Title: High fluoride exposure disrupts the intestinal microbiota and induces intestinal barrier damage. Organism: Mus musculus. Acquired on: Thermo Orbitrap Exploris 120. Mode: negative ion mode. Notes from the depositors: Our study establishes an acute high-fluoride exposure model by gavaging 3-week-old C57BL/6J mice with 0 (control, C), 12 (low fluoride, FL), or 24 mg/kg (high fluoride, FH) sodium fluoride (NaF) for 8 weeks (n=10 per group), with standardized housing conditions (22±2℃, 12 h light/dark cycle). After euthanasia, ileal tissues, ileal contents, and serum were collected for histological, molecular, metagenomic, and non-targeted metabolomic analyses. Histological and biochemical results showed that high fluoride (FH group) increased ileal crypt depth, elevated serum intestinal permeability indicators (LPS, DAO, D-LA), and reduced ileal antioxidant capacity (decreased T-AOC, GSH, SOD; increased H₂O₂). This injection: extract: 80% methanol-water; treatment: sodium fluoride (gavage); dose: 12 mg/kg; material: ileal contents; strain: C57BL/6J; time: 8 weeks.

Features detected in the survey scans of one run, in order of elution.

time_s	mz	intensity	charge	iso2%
5	146.9383	1.8e6	-	-
5	88.9879	1.9e6	-	-
8	146.9383	1.8e6	-	-
14	88.9879	1.6e6	-	-
17	146.9383	1.9e6	-	-
18	88.9879	1.5e6	-	-
20	88.9879	1.4e6	-	-
22	75.0086	1.5e6	-	-
24	146.9383	1.8e6	-	-
24	88.9879	1.4e6	-	-
28	75.0086	1.5e6	-	-
28	88.9879	1.2e6	-	-
30	148.9494	1.1e6	1	43
30	294.8794	5.6e5	1	51
30	275.9054	8.1e5	-	-
30	504.8743	4.0e5	-	-
30	175.9684	3.5e5	-	-
30	376.9092	1.1e6	-	-
30	378.9065	7.4e5	-	-
30	389.8854	5.5e5	1	-
31	542.8968	4.8e5	-	-
31	492.8874	4.5e5	-	-
31	844.3599	3.8e5	-	-
31	359.9443	3.6e5	-	-
31	614.8988	2.7e6	-	-
31	729.8799	2.2e6	2	-
31	244.9635	2.2e6	-	-
31	615.8999	2.2e6	-	-
31	289.9485	1.4e6	1	-
31	558.9090	1.4e6	-	-
31	844.8593	1.1e6	1	49
31	731.3805	1.1e6	1	-
31	420.8873	8.8e5	1	59
31	560.9089	8.7e5	1	37
31	559.9103	8.7e5	-	-
31	588.4040	6.7e5	-	-
31	729.3796	6.2e5	-	-
31	700.8843	5.9e5	-	-
31	908.8394	5.8e5	2	-
31	377.9105	5.1e5	-	-
